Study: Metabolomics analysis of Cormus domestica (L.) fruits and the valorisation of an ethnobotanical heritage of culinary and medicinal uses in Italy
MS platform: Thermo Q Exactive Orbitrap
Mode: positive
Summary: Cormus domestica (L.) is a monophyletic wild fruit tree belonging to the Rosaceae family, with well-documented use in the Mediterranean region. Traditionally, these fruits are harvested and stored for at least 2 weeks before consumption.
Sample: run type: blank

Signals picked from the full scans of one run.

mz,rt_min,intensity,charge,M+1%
272.258,8.40,2.8e6,1,15
201.148,8.40,2.7e6,-,-
269.172,8.40,1.2e6,-,-
265.156,8.40,1.1e6,-,-
256.227,8.40,7.4e5,-,-
258.243,8.40,7.3e5,-,-
288.253,8.40,5.1e5,-,-
271.130,8.40,4.6e5,-,-
191.179,8.40,1.4e6,-,-
317.135,8.41,8.7e5,-,-
151.148,8.41,7.5e5,-,-
186.149,8.41,6.4e5,-,-
237.184,8.41,8.5e5,-,-
242.284,8.42,8.7e5,-,-
170.096,8.42,2.5e6,-,-
493.240,8.42,8.0e5,-,-
245.174,8.43,1.1e6,-,-
305.172,8.44,5.9e5,-,-
159.016,8.44,4.6e5,-,-
153.127,8.45,1.6e6,-,-
257.151,8.45,7.6e5,-,-
149.132,8.45,5.7e5,-,-
209.153,8.46,2.3e6,-,-
244.190,8.46,1.2e6,-,-
265.120,8.46,5.2e5,-,-
311.116,8.46,4.3e5,-,-
310.198,8.46,9.3e5,-,-
276.048,8.46,8.4e5,-,-
278.172,8.46,6.7e5,-,-
343.209,8.47,3.2e6,1,18
339.177,8.47,7.9e5,-,-
505.334,8.47,7.2e5,-,-
256.299,8.48,1.2e6,-,-
323.183,8.48,9.1e5,-,-
257.114,8.48,7.8e5,-,-
255.135,8.48,5.0e5,-,-
161.096,8.49,8.2e5,-,-
339.154,8.49,4.8e5,-,-
277.179,8.50,1.9e6,1,19
275.122,8.50,7.8e5,-,-
165.055,8.50,5.6e5,-,-
203.107,8.50,4.6e5,-,-
231.159,8.50,3.0e6,1,13
213.149,8.50,1.6e6,-,-
197.153,8.50,1.3e6,-,-
279.099,8.50,9.8e5,-,-
248.185,8.50,8.3e5,-,-
225.091,8.50,6.6e5,-,-
219.135,8.51,6.6e5,-,-
273.182,8.51,6.0e5,-,-
256.160,8.51,4.8e5,-,-
159.016,8.52,4.8e5,-,-
269.172,8.52,1.4e6,-,-
226.180,8.52,6.6e5,-,-
231.135,8.53,7.5e5,-,-
242.247,8.53,7.2e5,-,-
248.162,8.53,6.4e5,-,-
227.161,8.54,2.1e6,-,-
259.166,8.54,1.1e6,-,-
311.219,8.55,1.4e6,-,-
145.122,8.55,5.1e5,-,-
307.224,8.55,4.8e5,-,-
195.174,8.56,6.6e5,-,-
177.163,8.56,4.7e5,-,-
211.169,8.56,4.5e5,-,-
263.161,8.56,2.2e6,-,-
205.119,8.56,5.8e5,-,-
221.190,8.57,4.3e5,-,-
309.167,8.57,7.8e5,-,-
179.143,8.57,5.9e5,-,-
239.200,8.57,5.8e5,-,-
333.167,8.58,7.3e5,-,-
383.199,8.59,2.0e6,1,21
186.185,8.59,8.5e5,-,-
259.130,8.59,7.2e5,-,-
319.175,8.60,1.5e6,-,-
267.156,8.60,1.2e6,-,-
336.201,8.60,7.5e5,-,-
303.193,8.60,6.7e5,-,-
283.151,8.60,4.9e5,-,-
203.179,8.60,4.8e5,-,-
285.206,8.61,5.6e5,-,-
253.179,8.62,2.7e6,1,16
308.185,8.62,2.7e6,1,17
330.167,8.62,1.9e6,-,-
307.188,8.62,1.6e6,-,-
339.214,8.62,1.1e6,-,-
371.240,8.62,7.3e5,-,-
149.059,8.62,5.8e5,-,-
337.104,8.63,1.6e6,1,20
317.208,8.63,4.6e5,-,-
278.246,8.63,4.4e5,-,-
247.166,8.63,1.6e6,-,-
167.070,8.63,4.5e5,-,-
269.115,8.64,1.0e6,-,-
221.150,8.64,8.6e5,-,-
276.217,8.64,7.6e5,-,-
166.099,8.64,7.6e5,-,-
260.185,8.64,5.5e5,-,-
323.182,8.64,1.4e6,-,-
305.264,8.64,5.9e5,-,-
237.146,8.65,1.9e6,-,-
299.182,8.65,1.5e6,-,-
258.279,8.65,2.8e6,1,16
181.122,8.65,1.4e6,-,-
311.182,8.65,7.1e5,-,-
262.237,8.65,5.2e5,-,-
237.221,8.65,4.3e5,-,-
319.151,8.66,1.4e6,-,-
301.132,8.66,8.8e5,-,-
307.150,8.66,8.6e5,-,-
333.158,8.66,8.2e5,-,-
241.107,8.66,6.9e5,-,-
325.098,8.66,4.9e5,-,-
349.198,8.66,2.4e6,1,20
255.135,8.66,1.1e6,-,-
455.334,8.66,1.1e6,-,-
344.243,8.66,7.7e5,-,-
228.268,8.66,4.8e5,-,-
299.161,8.66,4.8e5,-,-
273.206,8.67,6.3e5,-,-
327.177,8.67,5.1e5,-,-
327.216,8.67,9.0e5,-,-
267.156,8.68,2.2e6,-,-
197.096,8.68,7.5e5,-,-
251.198,8.68,1.8e6,-,-
229.179,8.69,2.2e6,1,14
434.247,8.69,7.0e5,-,-
182.023,8.70,8.8e5,-,-
281.151,8.71,1.1e6,-,-
172.169,8.71,2.4e6,-,-
194.151,8.71,1.0e6,-,-
242.284,8.72,1.2e6,-,-
305.172,8.72,1.1e6,-,-
273.109,8.73,2.5e6,1,16
318.300,8.73,1.5e6,1,20
250.177,8.73,6.0e5,-,-
177.054,8.73,5.0e5,-,-
293.172,8.74,1.2e6,-,-
362.326,8.75,5.7e5,-,-
201.196,8.75,1.2e6,-,-
283.188,8.75,6.0e5,-,-
149.018,8.75,4.6e5,-,-
307.247,8.75,4.5e5,-,-
223.177,8.75,4.4e5,-,-
247.167,8.76,1.0e6,-,-
329.229,8.76,1.5e6,-,-
323.161,8.77,1.2e6,-,-
273.182,8.77,5.0e5,-,-
197.153,8.79,1.9e6,-,-
219.135,8.79,8.4e5,-,-
259.166,8.80,1.3e6,-,-
315.156,8.80,1.0e6,-,-
181.158,8.80,6.3e5,-,-
313.198,8.80,4.4e5,-,-
233.151,8.81,1.5e6,-,-
251.125,8.81,1.4e6,-,-
225.146,8.81,6.6e5,-,-
211.169,8.81,1.5e6,-,-
230.247,8.82,3.2e6,1,15
323.182,8.82,3.1e6,1,17
318.227,8.82,6.1e5,-,-
149.018,8.82,4.6e5,-,-
337.198,8.82,1.1e6,-,-
207.135,8.83,3.0e6,1,14
185.153,8.83,1.4e6,-,-
167.143,8.83,7.8e5,-,-
365.229,8.83,5.1e5,-,-
274.274,8.84,7.9e5,-,-
321.167,8.84,5.5e5,-,-
221.190,8.85,1.5e6,-,-
203.179,8.85,1.1e6,-,-
321.203,8.85,6.4e5,-,-
285.290,8.86,7.3e5,-,-
228.195,8.86,2.6e6,1,14
208.167,8.88,1.3e6,-,-
355.245,8.88,1.1e6,-,-
333.263,8.88,5.3e5,-,-
243.135,8.89,4.7e5,-,-
186.221,8.89,1.4e6,-,-
236.222,8.89,7.2e5,-,-
310.235,8.89,6.8e5,-,-
278.209,8.89,5.5e5,-,-
256.227,8.89,5.5e5,-,-
245.174,8.89,5.5e5,-,-
153.055,8.89,4.4e5,-,-
241.177,8.90,2.9e6,1,15
219.195,8.90,1.6e6,-,-
337.198,8.90,9.7e5,-,-
149.018,8.90,4.7e5,-,-
247.166,8.90,2.5e6,1,18
301.285,8.90,2.3e6,1,17
265.141,8.91,1.5e6,-,-
313.235,8.91,4.7e5,-,-
237.146,8.92,1.5e6,-,-
255.135,8.92,5.3e5,-,-
670.373,8.92,4.6e5,-,-
265.177,8.94,2.5e6,1,16
257.211,8.94,1.3e6,-,-
329.208,8.94,6.1e5,-,-
198.185,8.94,2.6e6,1,12
191.179,8.94,1.7e6,-,-
220.167,8.94,1.5e6,-,-
347.125,8.94,1.2e6,-,-
209.190,8.94,1.1e6,-,-
244.227,8.94,7.2e5,-,-
283.151,8.94,6.5e5,-,-
306.206,8.94,4.9e5,-,-
279.101,8.94,4.4e5,-,-
294.206,8.95,3.0e6,1,20
331.187,8.95,1.0e6,-,-
265.156,8.95,7.3e5,-,-
273.146,8.95,4.8e5,-,-
221.117,8.96,2.9e6,1,14
336.253,8.96,9.3e5,-,-
322.237,8.96,6.9e5,-,-
259.130,8.96,2.0e6,1,16
283.188,8.96,9.6e5,-,-
137.059,8.96,8.0e5,-,-
105.033,8.96,6.8e5,-,-
188.164,8.96,6.6e5,-,-
203.106,8.96,5.7e5,-,-
315.135,8.96,5.1e5,-,-
181.086,8.96,4.4e5,-,-
315.156,8.97,9.9e5,-,-
267.156,8.98,3.0e6,1,14
262.201,8.98,4.9e5,-,-
103.075,8.99,2.4e6,-,-
311.161,8.99,2.1e6,1,21
398.311,8.99,1.9e6,-,-
289.179,8.99,1.8e6,-,-
337.258,8.99,6.4e5,-,-
175.133,8.99,6.4e5,-,-
368.300,8.99,4.8e5,-,-
382.316,9.00,1.5e6,-,-
163.132,9.00,1.1e6,-,-
325.162,9.00,6.4e5,-,-
223.168,9.00,4.5e5,-,-
241.156,9.01,4.8e5,-,-
275.116,9.01,1.3e6,-,-
291.156,9.01,7.3e5,-,-
285.103,9.01,7.2e5,-,-
308.128,9.01,6.2e5,-,-
277.110,9.01,4.9e5,-,-
305.172,9.01,4.4e5,-,-
140.068,9.02,2.0e6,-,-
219.174,9.02,2.0e6,1,15
263.161,9.02,1.4e6,-,-
225.145,9.02,6.1e5,-,-
261.137,9.02,5.9e5,-,-
233.190,9.02,5.6e5,-,-
269.172,9.03,2.6e6,1,15
209.153,9.03,2.2e6,1,15
191.179,9.03,1.6e6,-,-
209.190,9.03,1.4e6,-,-
221.150,9.03,1.3e6,-,-
200.201,9.03,7.9e5,-,-
244.227,9.03,7.3e5,-,-
325.198,9.04,2.7e6,1,17
452.869,9.04,1.7e6,-,-
231.135,9.04,1.5e6,-,-
135.117,9.04,1.1e6,-,-
223.205,9.04,9.5e5,-,-
297.146,9.04,8.1e5,-,-
265.156,9.04,7.9e5,-,-
149.018,9.04,5.0e5,-,-
159.016,9.04,4.9e5,-,-
450.872,9.04,9.8e5,-,-
229.227,9.04,9.4e5,-,-
456.863,9.04,6.0e5,-,-
320.243,9.04,5.4e5,-,-
432.885,9.04,5.0e5,-,-
454.866,9.05,1.5e6,-,-
253.177,9.05,1.2e6,-,-
430.888,9.05,5.8e5,-,-
337.198,9.05,1.2e6,-,-
335.182,9.05,7.6e5,-,-
221.190,9.06,2.6e6,1,15
288.253,9.06,2.3e6,1,17
261.182,9.06,1.3e6,-,-
310.235,9.06,8.2e5,-,-
313.162,9.06,6.2e5,-,-
281.172,9.07,1.3e6,-,-
283.225,9.07,6.2e5,-,-
241.177,9.07,2.1e6,-,-
343.209,9.07,9.3e5,-,-
219.195,9.07,4.6e5,-,-
292.224,9.09,1.5e6,-,-
225.182,9.09,9.3e5,-,-
270.242,9.09,6.8e5,-,-
259.130,9.10,1.5e6,-,-
283.130,9.10,6.4e5,-,-
336.141,9.10,6.2e5,-,-
262.201,9.10,2.0e6,-,-
293.208,9.10,1.1e6,-,-
231.159,9.10,4.7e5,-,-
272.258,9.11,1.2e6,-,-
320.243,9.11,7.4e5,-,-
294.240,9.11,5.2e5,-,-
307.094,9.11,4.6e5,-,-
219.138,9.12,5.6e5,-,-
349.059,9.13,2.1e6,1,18
269.172,9.13,1.3e6,-,-
327.078,9.13,1.2e6,-,-
137.059,9.13,6.9e5,-,-
236.113,9.13,5.8e5,-,-
243.195,9.14,1.9e6,1,18
343.172,9.14,4.7e5,-,-
297.167,9.14,9.5e5,-,-
238.216,9.15,1.3e6,-,-
267.193,9.15,1.2e6,-,-
285.204,9.15,5.9e5,-,-
307.188,9.15,1.1e6,-,-
257.151,9.15,7.1e5,-,-
331.188,9.16,1.6e6,1,19
337.074,9.16,1.1e6,-,-
255.135,9.16,5.4e5,-,-
309.182,9.16,1.2e6,-,-
163.075,9.17,1.1e6,-,-
345.274,9.17,8.8e5,-,-
343.154,9.17,5.2e5,-,-
241.216,9.17,9.9e5,-,-
221.117,9.17,7.0e5,-,-
161.096,9.18,2.1e6,-,-
203.106,9.18,1.2e6,-,-
250.188,9.18,5.0e5,-,-
263.198,9.18,1.3e6,-,-
351.214,9.18,1.1e6,-,-
329.230,9.18,4.5e5,-,-
398.232,9.20,4.5e5,-,-
367.208,9.20,4.3e5,-,-
349.234,9.21,1.1e6,-,-
332.243,9.21,4.9e5,-,-
186.185,9.21,5.6e5,-,-
255.135,9.22,5.2e5,-,-
267.156,9.22,2.3e6,1,13
265.216,9.22,1.3e6,-,-
245.174,9.22,8.8e5,-,-
287.198,9.23,2.9e6,1,17
149.018,9.23,4.9e5,-,-
337.234,9.23,4.7e5,-,-
223.168,9.23,4.6e5,-,-
261.125,9.24,3.3e6,1,17
301.177,9.24,1.5e6,1,19
327.177,9.24,9.2e5,-,-
296.221,9.24,7.2e5,-,-
119.085,9.24,2.9e6,-,-
239.143,9.24,1.3e6,-,-
381.250,9.24,5.3e5,-,-
259.190,9.25,2.8e6,1,16
273.206,9.25,1.5e6,-,-
378.321,9.25,1.3e6,-,-
240.232,9.25,1.3e6,-,-
294.240,9.25,8.9e5,-,-
231.159,9.25,5.6e5,-,-
383.276,9.25,5.1e5,-,-
351.214,9.26,1.1e6,-,-
162.950,9.26,6.1e5,-,-
285.182,9.26,4.3e5,-,-
219.174,9.28,2.0e6,-,-
214.216,9.28,5.0e5,-,-
267.156,9.29,2.6e6,1,16
311.219,9.29,6.3e5,-,-
350.254,9.30,8.9e5,-,-
292.224,9.30,6.7e5,-,-
357.188,9.31,6.0e5,-,-
221.151,9.31,2.8e6,1,13
457.276,9.32,1.4e6,-,-
181.158,9.32,5.8e5,-,-
164.946,9.32,4.8e5,-,-
251.200,9.33,1.9e6,1,19
327.177,9.33,1.2e6,-,-
399.271,9.33,4.9e5,-,-
335.219,9.33,9.2e5,-,-
338.266,9.33,6.1e5,-,-
381.261,9.34,1.9e6,1,22
360.180,9.34,1.1e6,-,-
367.245,9.34,1.0e6,-,-
241.029,9.34,4.8e5,-,-
268.190,9.34,2.9e6,1,13
343.154,9.34,2.0e6,1,24
177.091,9.34,1.6e6,-,-
413.287,9.34,7.5e5,-,-
105.033,9.34,4.7e5,-,-
229.179,9.35,7.6e5,-,-
257.174,9.35,4.6e5,-,-
387.198,9.35,4.3e5,-,-
379.245,9.35,3.0e6,1,23
200.201,9.35,2.9e6,1,15
185.057,9.35,2.2e6,-,-
222.182,9.35,1.5e6,-,-
283.188,9.35,8.6e5,-,-
149.018,9.35,5.4e5,-,-
243.099,9.35,5.1e5,-,-
220.112,9.36,6.3e5,-,-
149.007,9.36,6.1e5,-,-
347.219,9.37,6.0e5,-,-
349.141,9.38,2.1e6,1,25
351.147,9.38,1.0e6,-,-
286.310,9.38,5.4e5,-,-
